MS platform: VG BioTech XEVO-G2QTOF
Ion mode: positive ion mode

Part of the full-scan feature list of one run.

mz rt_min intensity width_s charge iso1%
297.247 8.50 1.9e2 3 - -
337.272 8.50 3.8e2 3 - -
211.166 8.50 1.4e2 1 - -
90.506 8.51 3.8e2 3 - -
491.223 8.51 3.7e2 2 - -
335.262 8.51 2.6e2 2 - -
337.279 8.51 2.2e2 1 - -
110.017 8.51 1.8e2 2 - -
111.520 8.51 4.8e2 5 - -
491.211 8.51 2.6e2 3 - -
169.974 8.51 1.4e2 2 - -
147.932 8.52 1.7e2 6 - -
113.014 8.52 1.4e2 2 - -
148.062 8.52 1.3e2 2 - -
224.165 8.53 3.0e2 4 - -
470.289 8.53 2.1e2 4 1 27
227.199 8.53 2.0e2 4 - -
140.997 8.53 1.8e2 1 - -
491.235 8.53 1.3e2 2 - -
267.176 8.54 2.0e2 2 - -
297.237 8.54 2.0e2 2 - -
141.982 8.54 1.9e2 3 - -
186.979 8.54 1.9e2 2 - -
130.047 8.55 1.7e2 2 - -
91.503 8.55 2.9e2 1 - -
199.169 8.55 1.7e2 1 - -
337.268 8.56 1.9e2 5 - -
195.992 8.56 1.4e2 5 - -
335.256 8.56 3.0e2 3 - -
279.235 8.56 2.7e2 6 - -
491.224 8.56 1.3e2 2 - -
182.962 8.56 1.3e2 3 - -
335.267 8.57 1.9e2 1 - -
190.960 8.57 1.5e2 2 - -
113.018 8.57 3.4e2 4 - -
518.314 8.57 2.6e2 1 - -
147.928 8.57 1.9e2 2 - -
281.246 8.58 2.3e2 4 - -
188.959 8.58 2.0e2 4 - -
224.162 8.58 2.3e2 4 - -
353.272 8.58 2.3e2 4 - -
110.020 8.58 2.1e2 3 - -
156.993 8.58 1.8e2 5 - -
141.984 8.59 3.0e2 1 - -
139.991 8.59 2.5e2 1 - -
140.999 8.59 2.0e2 3 - -
498.329 8.59 1.9e2 2 - -
153.129 8.59 1.4e2 6 - -
335.251 8.60 2.4e2 6 - -
186.983 8.60 2.2e2 4 - -
353.265 8.60 2.0e2 5 - -
112.521 8.62 1.5e2 3 - -
293.213 8.62 2.6e2 6 - -
169.082 8.63 2.0e2 5 - -
158.958 8.63 1.5e2 4 - -
113.015 8.63 1.9e2 1 - -
337.280 8.64 2.5e2 2 - -
186.979 8.64 2.3e2 4 - -
275.201 8.64 1.7e2 3 - -
140.995 8.64 2.2e2 2 - -
90.505 8.65 4.5e2 1 - -
184.987 8.65 4.6e2 2 - -
297.245 8.65 1.9e2 5 - -
199.171 8.66 2.4e2 3 - -
223.987 8.66 1.8e2 2 - -
224.160 8.66 2.2e2 3 - -
186.983 8.66 1.9e2 2 - -
158.002 8.67 3.5e2 2 - -
111.519 8.67 3.0e2 3 - -
281.247 8.67 2.8e2 1 - -
469.263 8.67 1.9e2 3 - -
195.993 8.68 1.6e2 3 - -
148.059 8.68 2.1e2 2 - -
224.167 8.69 2.3e2 3 - -
227.203 8.69 2.0e2 1 - -
493.230 8.69 1.4e2 2 - -
223.984 8.69 1.4e2 2 - -
91.504 8.69 1.3e2 2 - -
469.255 8.70 1.6e2 4 - -
251.198 8.70 1.5e2 1 - -
128.105 8.70 1.4e2 4 - -
335.258 8.70 4.3e2 1 - -
437.264 8.70 3.0e2 3 - -
297.238 8.70 2.0e2 1 - -
149.930 8.70 1.9e2 4 - -
130.008 8.71 2.4e2 3 - -
91.501 8.71 1.7e2 1 - -
518.323 8.72 3.7e2 4 - -
186.984 8.72 1.8e2 2 - -
147.928 8.72 1.4e2 3 - -
199.173 8.72 1.9e2 1 - -
169.977 8.72 1.3e2 1 - -
156.992 8.72 2.5e2 2 - -
113.015 8.72 1.9e2 4 - -
188.959 8.72 1.8e2 6 - -
91.506 8.72 1.5e2 1 - -
140.992 8.72 1.4e2 3 - -
112.520 8.73 2.2e2 3 - -
223.989 8.73 2.0e2 4 - -
337.272 8.73 1.6e2 3 - -
163.036 8.73 2.8e2 4 - -
224.162 8.73 2.4e2 2 - -
178.992 8.74 1.4e2 2 - -
335.257 8.74 1.8e2 1 - -
190.958 8.74 2.7e2 1 - -
130.047 8.74 2.2e2 1 - -
163.040 8.74 2.0e2 1 - -
195.990 8.74 1.5e2 4 - -
91.502 8.74 1.3e2 4 - -
139.987 8.75 4.4e2 26 - -
158.960 8.75 4.1e2 2 - -
111.522 8.75 3.5e2 4 - -
130.006 8.75 2.1e2 5 - -
381.080 8.75 1.5e2 4 - -
224.163 8.76 3.0e2 1 - -
110.019 8.76 2.3e2 2 - -
149.930 8.76 1.7e2 3 - -
131.529 8.76 1.4e2 3 - -
153.128 8.76 1.6e2 3 - -
148.059 8.76 1.5e2 1 - -
131.533 8.77 2.4e2 4 - -
169.088 8.77 1.5e2 5 - -
186.982 8.80 2.2e2 6 - -
297.246 8.80 1.8e2 2 - -
419.257 8.80 1.7e2 3 - -
335.262 8.80 1.5e2 4 - -
455.289 8.80 1.6e2 3 - -
337.276 8.80 1.3e2 3 - -
281.247 8.80 2.2e2 5 - -
140.995 8.80 1.8e2 3 - -
90.506 8.81 4.4e2 10 - -
169.083 8.81 1.7e2 6 - -
227.206 8.81 1.3e2 3 - -
224.165 8.82 3.5e2 1 - -
437.261 8.82 2.1e2 1 - -
112.517 8.82 1.8e2 2 - -
110.022 8.82 1.7e2 3 - -
284.913 8.82 1.7e2 1 - -
153.124 8.82 1.3e2 2 - -
163.041 8.82 2.4e2 4 - -
130.050 8.83 2.2e2 2 - -
335.254 8.83 1.3e2 3 - -
158.960 8.83 1.9e2 2 - -
130.010 8.84 1.9e2 3 - -
279.230 8.84 3.5e2 1 - -
337.272 8.85 1.7e2 2 - -
158.003 8.85 2.5e2 4 - -
169.088 8.86 1.6e2 3 - -
281.252 8.86 2.2e2 2 - -
91.503 8.86 2.7e2 4 - -
111.521 8.87 3.9e2 7 - -
112.519 8.87 2.9e2 5 - -
148.062 8.88 2.1e2 5 - -
295.220 8.88 1.6e2 2 - -
113.015 8.88 3.0e2 1 - -
224.166 8.88 2.8e2 3 - -
297.241 8.88 1.9e2 1 - -
188.956 8.88 1.5e2 4 - -
284.908 8.88 1.4e2 1 - -
147.932 8.89 1.7e2 2 - -
142.118 8.90 2.5e2 3 - -
163.040 8.90 2.6e2 3 - -
110.019 8.90 1.8e2 5 - -
147.927 8.90 1.6e2 2 - -
90.506 8.91 4.5e2 13 - -
130.006 8.91 2.3e2 2 - -
153.130 8.91 1.7e2 1 - -
157.997 8.91 2.0e2 1 - -
195.994 8.91 1.6e2 6 - -
142.125 8.92 3.2e2 2 - -
169.084 8.92 1.7e2 3 - -
277.217 8.92 1.4e2 2 - -
149.929 8.93 1.7e2 1 - -
251.142 8.93 1.4e2 1 - -
182.963 8.93 1.3e2 4 - -
111.522 8.97 4.4e2 7 - -
186.979 8.97 3.1e2 4 - -
94.044 8.97 2.9e2 3 - -
156.991 8.97 2.1e2 4 - -
130.048 8.97 2.0e2 8 - -
99.511 8.97 1.7e2 2 - -
169.082 8.97 1.4e2 4 - -
279.232 8.97 4.2e2 3 - -
142.122 8.97 4.0e2 10 - -
224.167 8.97 2.6e2 4 - -
158.986 8.97 1.5e2 3 - -
113.017 8.98 2.4e2 3 - -
91.505 8.98 2.3e2 6 - -
141.982 8.98 2.2e2 3 - -
140.993 8.98 1.9e2 3 - -
335.201 8.99 1.3e2 3 - -
224.158 8.99 2.2e2 3 - -
111.518 8.99 2.1e2 4 - -
158.004 8.99 2.0e2 6 - -
131.533 9.00 2.2e2 5 - -
149.931 9.00 1.9e2 2 - -
169.090 9.00 1.4e2 2 - -
112.516 9.00 1.7e2 3 - -
297.240 9.01 1.9e2 2 - -
284.914 9.01 1.6e2 2 - -
167.996 9.01 1.5e2 1 - -
169.086 9.02 1.9e2 1 - -
110.019 9.02 2.2e2 3 - -
223.990 9.03 2.0e2 3 - -
224.165 9.03 2.8e2 2 - -
141.986 9.03 2.1e2 3 - -
190.957 9.03 2.1e2 1 - -
456.680 9.04 2.3e2 1 - -
148.063 9.04 1.6e2 2 - -
140.994 9.04 1.7e2 1 - -
281.246 9.05 2.4e2 3 - -
163.036 9.05 2.2e2 3 - -
131.532 9.05 1.8e2 1 - -
381.082 9.05 1.6e2 2 - -
435.257 9.05 1.3e2 2 - -
113.017 9.05 2.7e2 3 - -
91.504 9.06 2.9e2 3 - -
224.169 9.06 2.1e2 2 - -
149.931 9.06 1.4e2 4 - -
169.089 9.06 1.4e2 2 - -
182.962 9.06 1.3e2 3 - -
141.981 9.06 2.2e2 2 - -
169.084 9.06 1.9e2 2 - -
186.988 9.06 1.3e2 2 - -
478.290 9.07 3.9e2 1 - -
284.331 9.07 5.5e2 3 - -
106.085 9.08 2.0e2 2 - -
141.985 9.08 1.8e2 2 - -
227.200 9.08 1.4e2 4 - -
140.995 9.08 2.5e2 3 - -
479.290 9.08 1.6e2 2 - -
142.989 9.08 1.6e2 2 - -
224.157 9.08 1.5e2 2 - -
190.959 9.08 1.4e2 5 - -
114.015 9.09 1.9e2 3 - -
140.998 9.09 1.3e2 2 - -
111.521 9.10 5.4e2 5 - -
284.335 9.10 4.0e2 2 - -
142.124 9.10 3.6e2 6 - -
148.059 9.10 2.0e2 4 - -
147.932 9.10 1.6e2 8 - -
101.070 9.10 1.4e2 4 - -
182.957 9.10 1.3e2 4 - -
337.271 9.11 1.6e2 3 - -
176.090 9.11 1.4e2 3 - -
90.504 9.11 4.1e2 2 - -
224.164 9.15 3.2e2 5 - -
521.334 9.15 4.6e2 4 - -
284.327 9.15 2.1e2 3 - -
255.231 9.16 1.9e2 4 - -
284.912 9.16 1.3e2 4 - -
113.019 9.17 1.8e2 2 - -
131.531 9.17 1.6e2 4 - -
465.270 9.17 1.6e2 3 - -
112.517 9.17 2.3e2 3 - -
163.038 9.17 2.2e2 6 - -
148.062 9.17 1.7e2 3 - -
94.046 9.17 1.3e2 2 - -
331.286 9.18 1.3e2 3 - -
227.203 9.18 1.3e2 3 - -
255.237 9.18 1.7e2 5 - -
532.326 9.18 1.3e2 2 - -
153.129 9.18 1.3e2 6 - -
200.203 9.19 2.4e2 4 - -
130.048 9.19 1.9e2 4 - -
110.018 9.19 1.9e2 1 - -
149.930 9.19 1.8e2 8 - -
532.352 9.19 1.7e2 3 - -
520.347 9.19 5.9e2 1 - -
111.520 9.19 4.4e2 6 - -
149.023 9.19 1.4e2 4 - -
190.958 9.20 1.7e2 3 - -
279.228 9.20 1.9e2 5 1 32
553.283 9.20 5.2e2 3 - -
483.285 9.20 1.9e2 2 - -
141.983 9.20 1.7e2 2 - -
312.260 9.21 2.6e2 2 1 31
335.258 9.21 2.1e2 4 - -
223.989 9.22 1.8e2 4 - -
381.082 9.22 1.5e2 9 - -
156.991 9.22 2.1e2 3 - -
91.506 9.22 2.1e2 2 - -
131.536 9.22 1.8e2 1 - -
223.982 9.22 1.7e2 2 - -
224.165 9.22 3.9e2 9 - -
354.270 9.22 2.1e2 2 - -
213.187 9.22 1.6e2 3 - -
158.961 9.23 2.5e2 2 - -
465.258 9.24 3.1e2 3 - -
447.242 9.24 3.1e2 2 - -
255.231 9.24 1.3e2 3 - -
331.284 9.25 1.3e2 6 - -
312.265 9.25 3.6e2 2 - -
290.607 9.25 3.2e2 3 - -
521.220 9.26 2.2e2 2 - -
448.259 9.26 1.4e2 3 - -
290.622 9.27 1.6e2 2 - -
291.113 9.27 1.5e2 4 - -
313.267 9.30 1.8e2 3 - -
139.988 9.31 4.6e2 17 - -
478.294 9.31 4.3e2 5 1 29
483.262 9.31 2.6e2 3 - -
284.907 9.31 1.8e2 5 - -
131.530 9.31 1.5e2 3 - -
241.216 9.31 1.3e2 3 - -
478.289 9.31 3.5e2 5 - -
147.930 9.31 1.5e2 6 - -
90.500 9.31 1.4e2 4 - -
140.995 9.32 2.3e2 10 - -
291.618 9.32 1.6e2 3 - -
447.246 9.32 3.4e2 4 - -
326.379 9.32 3.2e2 1 - -
139.986 9.32 2.9e2 3 - -
186.982 9.32 2.6e2 7 - -
483.274 9.32 2.6e2 5 - -
297.237 9.32 1.7e2 2 - -
539.195 9.33 1.7e2 5 - -
111.523 9.33 4.4e2 8 - -
149.930 9.33 1.4e2 3 - -
255.232 9.34 1.5e2 1 - -
139.988 9.35 5.2e2 1 - -
326.371 9.35 2.0e2 3 - -
466.267 9.35 1.5e2 8 - -
142.122 9.35 3.3e2 8 - -
112.518 9.35 2.4e2 10 - -
130.049 9.35 2.0e2 5 - -
130.008 9.35 1.7e2 2 - -
190.957 9.36 2.1e2 2 - -
290.615 9.36 3.1e2 8 - -
113.016 9.36 2.7e2 3 - -
139.983 9.36 2.4e2 2 - -
281.248 9.36 1.4e2 3 - -
188.958 9.37 2.1e2 14 - -
521.226 9.37 2.1e2 3 - -
143.959 9.37 1.4e2 1 - -
353.265 9.38 1.9e2 5 - -
279.234 9.38 1.5e2 4 - -
184.982 9.39 4.7e2 2 - -
184.990 9.39 3.5e2 2 - -
447.255 9.39 3.3e2 3 - -
156.988 9.41 2.6e2 3 - -
91.501 9.41 1.7e2 6 - -
223.986 9.41 1.7e2 3 - -
521.216 9.41 2.1e2 3 - -
148.059 9.41 1.7e2 5 - -
149.931 9.41 1.7e2 4 - -
279.226 9.42 2.2e2 3 - -
141.984 9.42 1.7e2 4 - -
447.243 9.42 2.5e2 4 - -
291.615 9.43 2.6e2 3 - -
312.253 9.46 2.3e2 4 - -
94.044 9.46 1.4e2 4 - -
195.996 9.46 1.4e2 4 - -
156.991 9.47 2.3e2 4 - -
521.227 9.47 1.6e2 3 - -
465.265 9.47 3.5e2 3 1 34
186.979 9.47 2.2e2 4 - -
188.958 9.47 1.7e2 4 - -
153.125 9.47 1.6e2 4 - -
186.958 9.48 4.8e2 2 - -
281.249 9.48 2.3e2 3 - -
199.987 9.48 1.3e2 3 - -
483.264 9.48 2.4e2 2 1 48
114.017 9.48 1.5e2 4 - -
91.503 9.48 1.5e2 1 - -
158.005 9.49 1.7e2 3 - -
110.022 9.49 1.5e2 2 - -
284.908 9.50 1.7e2 5 - -
111.523 9.51 2.7e2 2 - -
188.957 9.51 2.5e2 2 - -
149.930 9.51 1.7e2 4 - -
153.128 9.51 1.7e2 1 - -
182.963 9.51 1.6e2 3 - -
132.532 9.51 1.3e2 2 - -
90.506 9.52 4.8e2 10 - -
290.609 9.52 2.2e2 4 - -
255.232 9.52 2.0e2 6 - -
186.986 9.53 2.3e2 3 - -
110.019 9.53 1.7e2 3 - -
160.982 9.53 1.5e2 3 - -
142.123 9.54 4.1e2 3 - -
279.237 9.54 2.0e2 4 - -
91.504 9.54 2.2e2 2 - -
111.520 9.55 5.4e2 6 - -
465.265 9.55 3.1e2 6 1 39
139.989 9.55 4.3e2 6 - -
140.994 9.55 1.9e2 4 - -
90.498 9.55 1.4e2 4 - -
312.263 9.56 3.6e2 5 - -
469.256 9.56 1.6e2 2 - -
112.521 9.56 1.6e2 3 - -
281.244 9.57 1.9e2 6 - -
224.164 9.58 4.6e2 8 1 22
131.534 9.58 1.9e2 12 - -
130.007 9.58 1.9e2 3 - -
158.987 9.58 1.6e2 2 - -
449.106 9.58 1.5e2 4 - -
290.621 9.59 1.3e2 6 - -
169.087 9.61 2.7e2 4 - -
91.507 9.61 1.7e2 5 - -
